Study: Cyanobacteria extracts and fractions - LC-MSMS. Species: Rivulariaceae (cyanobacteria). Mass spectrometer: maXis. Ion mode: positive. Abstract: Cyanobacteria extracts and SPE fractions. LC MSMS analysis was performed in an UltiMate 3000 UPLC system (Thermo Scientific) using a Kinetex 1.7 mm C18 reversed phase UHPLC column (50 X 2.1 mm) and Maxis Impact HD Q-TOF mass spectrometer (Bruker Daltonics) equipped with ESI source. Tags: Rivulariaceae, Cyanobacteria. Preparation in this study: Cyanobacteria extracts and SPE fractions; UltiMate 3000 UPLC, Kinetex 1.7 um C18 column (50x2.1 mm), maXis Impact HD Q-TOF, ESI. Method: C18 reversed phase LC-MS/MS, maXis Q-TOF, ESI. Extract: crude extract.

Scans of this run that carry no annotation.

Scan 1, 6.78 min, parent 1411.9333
FAINT: 1410.426; 1409.926; 1409.426; 1408.924; 717.458; 714.952; 714.451. INTENSE: 1411.934.

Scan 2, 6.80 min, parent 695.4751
MODERATE: 373.266; 307.215; 245.173; 191.122; 159.093; 149.107; 147.091; 135.090; 123.052. INTENSE: 267.218; 263.186; 223.151; 183.117; 155.082.

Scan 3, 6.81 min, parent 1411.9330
FAINT: 1410.425; 1409.927; 1409.427; 1408.923; 717.458; 714.950; 714.448. INTENSE: 1411.934.

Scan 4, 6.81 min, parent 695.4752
MODERATE: 307.215; 191.122; 159.093; 149.107; 147.091; 145.076; 135.090; 123.052; 107.055. INTENSE: 267.217; 263.186; 223.152; 183.116; 155.082.

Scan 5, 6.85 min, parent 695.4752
MODERATE: 373.264; 307.213; 191.123; 177.105; 147.092; 135.090; 123.053; 121.072; 107.056. INTENSE: 267.218; 263.185; 223.151; 183.116; 155.083.

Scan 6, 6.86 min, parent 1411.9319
FAINT: 1409.920; 717.461; 495.324. INTENSE: 1411.932.

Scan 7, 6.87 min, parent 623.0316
FAINT: 541.007; 457.978; 413.971; 351.950; 331.943; 289.930. MODERATE: 558.016; 477.985; 475.990; 455.983; 415.967; 393.964. INTENSE: 623.032; 540.004.

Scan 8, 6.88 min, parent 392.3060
FAINT: 390.289; 389.387; 352.263; 351.261; 300.059; 227.023; 226.026; 225.024; 223.048; 107.983; 107.054. MODERATE: 350.257. INTENSE: 392.306.

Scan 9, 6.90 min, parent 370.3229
MODERATE: 284.998; 247.226; 184.148; 153.102; 149.107; 135.090; 121.072; 111.088; 97.069; 95.053; 83.051. INTENSE: 310.263; 282.266; 265.239.

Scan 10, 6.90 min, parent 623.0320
FAINT: 541.008; 457.977; 351.952; 331.943; 289.930. MODERATE: 558.014; 477.985; 475.989; 455.984; 415.966; 413.970; 393.963. INTENSE: 623.031; 540.004.

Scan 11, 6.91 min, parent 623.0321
FAINT: 541.006; 353.950; 351.950; 331.943; 289.930. MODERATE: 558.015; 477.985; 475.990; 455.983; 415.967; 413.969; 393.964. INTENSE: 623.032; 540.003.

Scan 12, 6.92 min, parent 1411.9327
FAINT: 1409.911; 1127.703; 718.461; 717.454; 263.187; 223.153. INTENSE: 1411.932.

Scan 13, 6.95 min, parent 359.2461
FAINT: 357.185; 281.217; 179.083; 178.045; 148.983; 129.042; 123.086. MODERATE: 317.199. INTENSE: 359.247.

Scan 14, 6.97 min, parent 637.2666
FAINT: 635.250; 609.270; 577.242; 563.227; 552.263; 535.232; 502.228; 501.224; 500.218; 492.244. MODERATE: 551.259; 491.241. INTENSE: 637.266; 550.256.

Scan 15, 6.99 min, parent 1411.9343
FAINT: 1127.693; 718.460; 717.457; 495.326; 263.186; 223.152. INTENSE: 1411.934.

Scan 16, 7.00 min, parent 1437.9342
FAINT: 1396.919; 1395.929; 1212.739; 751.464; 709.456; 495.329. INTENSE: 1437.933.

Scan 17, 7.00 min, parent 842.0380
MODERATE: 681.461; 613.413; 595.400; 581.386; 563.374; 359.249; 161.057. INTENSE: 631.420; 249.170; 225.058; 223.152; 183.117; 155.082; 101.028.

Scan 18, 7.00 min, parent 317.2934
MODERATE: 252.092; 250.093; 243.091; 237.095; 235.071; 229.070; 228.061; 222.077; 215.071; 208.079; 107.055; 105.039. INTENSE: 251.102; 236.077.

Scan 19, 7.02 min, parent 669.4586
MODERATE: 263.186; 251.112; 245.175; 183.117; 161.108; 155.082; 147.091; 135.089; 129.063; 123.052; 107.055; 97.033. INTENSE: 223.151; 129.027.

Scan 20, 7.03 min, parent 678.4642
MODERATE: 277.129; 267.217; 251.112; 193.065; 183.116; 161.109; 155.082; 147.092; 129.064; 123.052; 97.033. INTENSE: 263.186; 223.152; 129.027.

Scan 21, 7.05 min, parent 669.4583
MODERATE: 289.202; 263.186; 251.112; 245.175; 183.116; 161.109; 155.083; 149.107; 135.090; 129.064; 123.053; 97.033. INTENSE: 223.152; 129.027.

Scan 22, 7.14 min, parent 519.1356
FAINT: 359.020; 283.020. MODERATE: 344.967; 326.956; 301.047; 300.050; 282.038; 281.038; 239.078; 225.025; 167.032; 149.020; 147.040. INTENSE: 299.049.

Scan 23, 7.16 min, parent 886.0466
MODERATE: 681.458; 631.421; 613.411; 581.384; 249.169; 223.151; 199.040; 183.116; 161.057; 101.028. INTENSE: 249.081; 185.023; 157.025; 96.996.

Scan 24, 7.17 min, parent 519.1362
MODERATE: 477.326; 359.019; 344.967; 326.956; 301.047; 300.050; 282.038; 281.037; 239.079; 225.025; 167.032; 149.020; 147.039. INTENSE: 299.049.

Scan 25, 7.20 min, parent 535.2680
FAINT: 508.275; 506.228; 447.214; 435.249; 434.240; 356.061; 355.060; 299.049; 284.997; 266.985; 225.026; 223.046. MODERATE: 507.272. INTENSE: 535.268.

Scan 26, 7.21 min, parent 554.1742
MODERATE: 551.263; 371.092; 357.058; 356.061; 300.050; 285.996; 284.996; 281.037; 266.985; 224.046. INTENSE: 355.060; 299.050; 225.026; 223.045.

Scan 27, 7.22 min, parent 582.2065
MODERATE: 579.386; 551.258; 521.248; 520.243; 356.059; 281.040; 225.025. INTENSE: 580.260; 579.257; 550.252; 549.247; 355.059; 299.050; 223.046.

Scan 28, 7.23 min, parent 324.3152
FAINT: 254.233; 240.215; 226.199; 212.183; 142.096; 97.069; 83.051; 71.049. MODERATE: 198.165; 184.148; 170.131; 156.114; 88.079. INTENSE: 324.314.

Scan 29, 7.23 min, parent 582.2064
MODERATE: 580.394; 580.264; 579.397; 553.277; 551.264; 550.249; 281.036; 223.045; 149.021; 121.074. INTENSE: 579.255; 549.247; 355.059; 299.046.

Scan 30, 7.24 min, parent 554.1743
FAINT: 285.996. MODERATE: 371.091; 357.059; 356.061; 300.049; 284.996; 281.036; 266.985; 225.026; 224.047; 207.013. INTENSE: 355.061; 299.048; 223.045.

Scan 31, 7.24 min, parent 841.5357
MODERATE: 663.447; 632.424; 595.399; 581.383; 563.371; 161.057; 155.082. INTENSE: 681.458; 631.420; 613.410; 249.169; 223.151; 183.116; 101.028.

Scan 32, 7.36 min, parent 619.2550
FAINT: 560.238; 559.232; 558.016; 529.326; 477.985; 475.989; 455.982; 415.965; 413.971; 393.962; 331.944. MODERATE: 617.239; 540.003. INTENSE: 619.255.

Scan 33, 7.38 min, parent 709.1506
FAINT: 707.515; 706.519; 705.512; 679.248; 431.080; 358.059; 357.059; 356.062; 355.061; 301.048; 299.051; 225.033; 223.046. INTENSE: 709.150.

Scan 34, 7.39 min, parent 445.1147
MODERATE: 361.017; 360.019; 342.988; 342.008; 341.008; 324.977; 299.049; 207.013; 147.040; 73.010. INTENSE: 359.019; 225.024; 167.032; 149.020.

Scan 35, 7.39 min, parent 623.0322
FAINT: 541.006; 455.983; 415.967; 413.969; 331.944; 177.066. MODERATE: 558.015; 529.328; 477.986; 475.989; 393.964. INTENSE: 623.031; 621.391; 540.004.

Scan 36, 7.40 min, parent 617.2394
FAINT: 615.445; 415.965; 331.943. MODERATE: 617.242; 614.453; 558.015; 529.327; 477.983; 475.988; 455.984; 413.971; 393.962; 177.066. INTENSE: 540.005.

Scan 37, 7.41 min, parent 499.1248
FAINT: 497.367; 362.015; 361.017; 343.006; 301.044; 240.065; 239.061; 238.064; 237.063; 227.020; 225.039; 223.045; 149.019. INTENSE: 499.125.

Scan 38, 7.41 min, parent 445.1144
MODERATE: 361.016; 360.019; 343.990; 342.988; 341.007; 324.977; 299.048; 207.015; 147.039; 73.010. INTENSE: 359.020; 225.025; 167.033; 149.020.

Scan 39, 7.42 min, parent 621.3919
FAINT: 619.257; 618.462; 541.007; 529.327; 455.980; 415.964; 413.970; 393.963; 331.944. MODERATE: 558.015; 477.985; 475.989. INTENSE: 621.392; 540.004.

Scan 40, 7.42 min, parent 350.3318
MODERATE: 226.198; 212.181; 198.165; 133.074; 109.071; 97.069; 95.054; 83.051; 81.036. INTENSE: 350.332; 184.148; 170.131; 156.113; 88.079.

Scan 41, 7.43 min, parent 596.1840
FAINT: 570.186; 569.190; 550.178; 496.156; 495.150; 281.038; 225.025; 223.046; 155.082. MODERATE: 568.188; 494.149; 355.061; 299.050. INTENSE: 596.184.

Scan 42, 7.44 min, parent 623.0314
FAINT: 413.970; 351.949; 331.945; 289.929. MODERATE: 621.392; 558.015; 541.007; 477.985; 475.989; 455.983; 415.966; 393.963. INTENSE: 623.033; 540.004.

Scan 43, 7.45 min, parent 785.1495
FAINT: 783.554; 783.471; 782.595; 782.534; 782.478; 782.187; 781.581; 781.512; 472.283; 394.324; 223.151; 123.052; 101.034. INTENSE: 785.148.

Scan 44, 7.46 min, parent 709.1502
FAINT: 707.515; 707.436; 707.170; 706.516; 693.133; 692.144; 691.149; 429.083; 357.058; 356.064; 355.061; 299.051; 223.042. INTENSE: 709.150.

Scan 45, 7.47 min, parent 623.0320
FAINT: 621.393; 541.006; 415.966; 413.971; 351.952; 331.943; 289.930. MODERATE: 558.016; 477.985; 475.991; 455.981; 393.962. INTENSE: 623.031; 540.004.

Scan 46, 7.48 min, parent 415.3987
FAINT: 413.331; 413.289; 282.266; 219.163; 218.161; 200.088; 163.122; 161.105; 145.076; 133.074; 131.057; 121.074; 105.044. INTENSE: 415.398.

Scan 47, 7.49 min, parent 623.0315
FAINT: 541.008; 457.980; 351.951; 289.931. MODERATE: 558.014; 477.985; 475.990; 455.982; 415.967; 413.971; 393.963; 331.944. INTENSE: 623.032; 540.004.

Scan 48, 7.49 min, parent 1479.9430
FAINT: 1420.912; 1419.911; 1195.700; 752.470; 751.457. INTENSE: 1479.943.

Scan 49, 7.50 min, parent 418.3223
FAINT: 380.273; 378.293; 376.271; 333.316; 218.160; 197.112; 143.061; 137.067; 123.087; 121.069; 119.055. MODERATE: 416.403. INTENSE: 418.322; 415.399.

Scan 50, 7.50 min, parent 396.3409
FAINT: 396.337; 338.287; 265.239; 247.223; 163.126; 135.087; 121.072; 114.060; 97.033; 96.056; 86.063. MODERATE: 337.355; 282.266. INTENSE: 336.353.

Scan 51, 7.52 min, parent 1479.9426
FAINT: 1420.934; 1419.921; 1195.710; 751.466; 495.322. INTENSE: 1479.943.

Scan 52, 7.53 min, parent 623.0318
FAINT: 541.007; 413.970; 351.951; 331.944; 291.923; 289.931. MODERATE: 558.016; 477.985; 475.990; 455.982; 415.966; 393.963. INTENSE: 623.032; 540.004.

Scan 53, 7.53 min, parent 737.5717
FAINT: 735.547; 735.467; 734.563; 696.627; 690.541; 423.320; 404.294; 403.287; 396.347; 282.266. MODERATE: 734.505; 695.628; 422.319. INTENSE: 737.570.

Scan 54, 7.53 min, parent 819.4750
FAINT: 817.583; 817.546; 816.556; 776.461; 775.449; 734.401; 733.399; 423.320; 421.340; 421.227; 420.340; 380.271. MODERATE: 422.318. INTENSE: 819.477.

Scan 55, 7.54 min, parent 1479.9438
FAINT: 1421.922; 1420.928; 1419.925; 1195.716; 752.463; 751.462; 551.256; 495.329. INTENSE: 1479.943.

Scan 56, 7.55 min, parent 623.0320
FAINT: 541.008; 457.980; 415.966; 413.970; 351.950; 331.943; 289.928. MODERATE: 558.014; 477.984; 475.989; 455.982; 393.962. INTENSE: 623.031; 540.004.

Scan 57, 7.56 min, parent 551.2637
FAINT: 536.237; 519.230; 501.221; 492.249; 356.060; 299.050; 284.995; 281.036; 266.986; 237.205; 225.025. MODERATE: 355.060; 223.046. INTENSE: 551.263.

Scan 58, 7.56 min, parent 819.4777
FAINT: 817.499; 817.446; 681.540; 653.375; 535.271; 423.324; 422.319; 355.059; 300.275; 299.045; 105.038. MODERATE: 817.568; 816.584. INTENSE: 819.478.

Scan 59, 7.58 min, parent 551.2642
FAINT: 371.096; 356.059; 295.215; 281.039; 121.072. MODERATE: 549.246; 355.061; 299.049; 284.997; 277.205; 266.984; 225.027; 223.045. INTENSE: 551.263.

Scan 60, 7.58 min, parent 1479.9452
FAINT: 1426.964; 770.562; 751.459; 667.462; 537.389. INTENSE: 1479.943.

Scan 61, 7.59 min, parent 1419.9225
FAINT: 709.489; 654.395; 495.319; 413.312. INTENSE: 1419.914.

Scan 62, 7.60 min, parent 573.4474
FAINT: 571.458; 571.406; 542.251; 516.266; 515.266; 514.258; 501.245; 500.249; 499.251; 486.230; 159.091; 158.093; 91.022. INTENSE: 573.448.

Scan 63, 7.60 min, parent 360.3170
FAINT: 256.248; 123.071; 106.043; 103.023; 81.035; 79.018. MODERATE: 360.317; 122.068. INTENSE: 105.039.

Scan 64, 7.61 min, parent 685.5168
FAINT: 603.489; 273.246. MODERATE: 683.500; 682.491; 428.314; 427.311; 382.307; 381.303; 368.252; 366.293; 272.244; 254.236; 82.031. INTENSE: 128.043.

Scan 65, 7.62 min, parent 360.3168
FAINT: 256.248; 123.071; 106.043; 103.023; 95.054; 85.067; 79.019. MODERATE: 360.316; 122.067. INTENSE: 105.039.

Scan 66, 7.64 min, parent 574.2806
FAINT: 572.410; 571.425; 571.381; 543.253; 542.254; 517.278; 516.270; 514.257; 501.263; 500.248; 107.054; 95.053. MODERATE: 515.267. INTENSE: 574.280.

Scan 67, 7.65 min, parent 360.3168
FAINT: 358.279; 303.191; 147.058; 106.043; 103.020; 93.037; 77.003. MODERATE: 360.316; 256.246; 122.069. INTENSE: 105.039.

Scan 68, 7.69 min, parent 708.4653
FAINT: 706.567; 706.443; 706.393; 705.430; 367.310; 366.293; 144.040; 128.044. MODERATE: 706.507; 705.497; 434.285; 414.260; 365.294. INTENSE: 708.466.

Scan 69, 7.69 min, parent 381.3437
MODERATE: 185.109; 173.107; 161.109; 157.077; 133.074; 131.057; 109.071; 105.039; 95.053; 81.035. INTENSE: 381.343; 159.093; 147.090; 145.077.

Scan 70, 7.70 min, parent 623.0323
FAINT: 620.099; 541.006; 331.944. MODERATE: 594.281; 593.276; 558.015; 477.984; 475.989; 455.981; 415.966; 413.972; 393.963. INTENSE: 623.032; 540.004.

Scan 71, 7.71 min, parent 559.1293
FAINT: 557.435; 556.422; 531.238; 373.093; 358.062; 357.061; 356.066; 355.062; 301.045; 300.049; 299.050; 225.046; 224.046. INTENSE: 559.129.

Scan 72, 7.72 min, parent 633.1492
FAINT: 373.092; 361.017; 358.060; 357.059; 356.060; 355.061; 301.047; 299.049; 286.994; 284.996; 225.041; 224.046; 223.045. INTENSE: 633.150.

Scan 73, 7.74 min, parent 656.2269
MODERATE: 429.083; 371.092; 359.021; 357.058; 356.061; 299.050; 284.997; 281.037; 239.078; 225.027; 223.045; 167.032; 149.019. INTENSE: 355.060.

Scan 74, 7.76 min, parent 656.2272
FAINT: 429.083; 266.984; 167.032; 149.020. MODERATE: 371.093; 359.019; 357.058; 356.061; 299.049; 284.997; 281.037; 239.078; 223.045. INTENSE: 355.061.

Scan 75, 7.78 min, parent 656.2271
FAINT: 285.996; 281.036. MODERATE: 371.092; 359.019; 357.056; 356.061; 299.049; 284.997; 266.983; 239.078; 225.026; 223.046; 167.033. INTENSE: 355.060.

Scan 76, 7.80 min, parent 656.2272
FAINT: 167.033. MODERATE: 371.091; 366.290; 359.019; 357.057; 356.060; 300.051; 299.048; 284.997; 281.037; 254.232; 225.027; 223.046. INTENSE: 355.061.

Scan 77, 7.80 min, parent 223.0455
FAINT: 210.990; 196.955; 192.977; 191.980; 189.000; 169.012; 150.999; 132.987; 73.011. MODERATE: 209.993; 208.013. INTENSE: 208.993; 207.013; 190.981.

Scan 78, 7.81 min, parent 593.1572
MODERATE: 418.989; 400.977; 357.058; 356.061; 299.049; 281.037; 266.984; 239.078; 221.065; 167.032; 149.020; 73.011. INTENSE: 355.061; 284.996.

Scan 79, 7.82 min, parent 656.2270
MODERATE: 429.084; 371.092; 366.295; 359.018; 357.057; 356.062; 299.050; 285.995; 284.996; 254.232; 223.046; 167.033; 149.021. INTENSE: 355.060.

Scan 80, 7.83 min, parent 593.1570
MODERATE: 418.988; 357.058; 356.061; 299.049; 285.998; 281.037; 266.984; 239.078; 221.065; 167.032; 149.020; 73.011. INTENSE: 355.060; 284.996.

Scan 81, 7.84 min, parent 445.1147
MODERATE: 361.019; 360.018; 342.988; 342.008; 341.007; 324.975; 226.026; 207.012; 147.040; 73.010. INTENSE: 359.019; 225.025; 167.033; 149.020.

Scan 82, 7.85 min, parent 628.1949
FAINT: 285.997; 224.047. MODERATE: 371.092; 359.020; 357.058; 356.061; 300.050; 299.049; 284.997; 281.037; 266.984; 225.025. INTENSE: 355.060; 223.046.

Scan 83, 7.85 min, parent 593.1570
MODERATE: 418.989; 357.058; 356.062; 299.049; 285.996; 281.037; 266.984; 239.078; 221.066; 167.032; 149.020; 73.011. INTENSE: 355.060; 284.996.

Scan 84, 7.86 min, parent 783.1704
FAINT: 781.597; 781.534; 781.193; 780.553; 779.547; 736.546; 718.539; 357.059; 356.060; 355.061; 301.042; 299.050; 223.047. INTENSE: 783.171.

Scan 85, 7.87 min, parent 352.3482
FAINT: 284.995; 282.265; 240.216; 226.200; 212.180; 198.166; 114.062; 97.068; 83.051. MODERATE: 184.148; 170.130; 156.114; 88.078. INTENSE: 352.348.

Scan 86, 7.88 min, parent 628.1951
FAINT: 285.997. MODERATE: 371.092; 359.020; 357.059; 356.061; 300.050; 299.049; 284.996; 281.037; 266.985; 225.026; 224.046; 223.046. INTENSE: 355.060.

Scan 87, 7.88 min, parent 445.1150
MODERATE: 361.015; 360.020; 342.993; 342.010; 341.008; 324.973; 284.997; 226.024; 225.026; 167.033; 149.020; 147.041; 73.010. INTENSE: 359.019.

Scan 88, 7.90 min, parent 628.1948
FAINT: 285.996. MODERATE: 625.338; 371.092; 359.019; 357.058; 356.061; 300.051; 299.049; 284.997; 281.037; 266.985; 225.025. INTENSE: 355.060; 223.045.

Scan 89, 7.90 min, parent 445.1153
MODERATE: 386.333; 360.018; 342.998; 341.006; 324.981; 299.050; 227.020; 223.045; 167.033; 147.040; 73.012. INTENSE: 359.020; 225.024; 149.020.

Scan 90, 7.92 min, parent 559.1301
FAINT: 557.439; 557.388; 556.462; 535.270; 504.251; 503.240; 357.060; 355.059; 301.050; 299.046; 225.034; 224.045; 223.046. INTENSE: 559.129.

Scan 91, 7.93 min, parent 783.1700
FAINT: 781.566; 781.159; 780.551; 736.554; 431.084; 359.019; 358.059; 357.056; 356.058; 355.059; 299.050; 225.037; 223.046. INTENSE: 783.170.
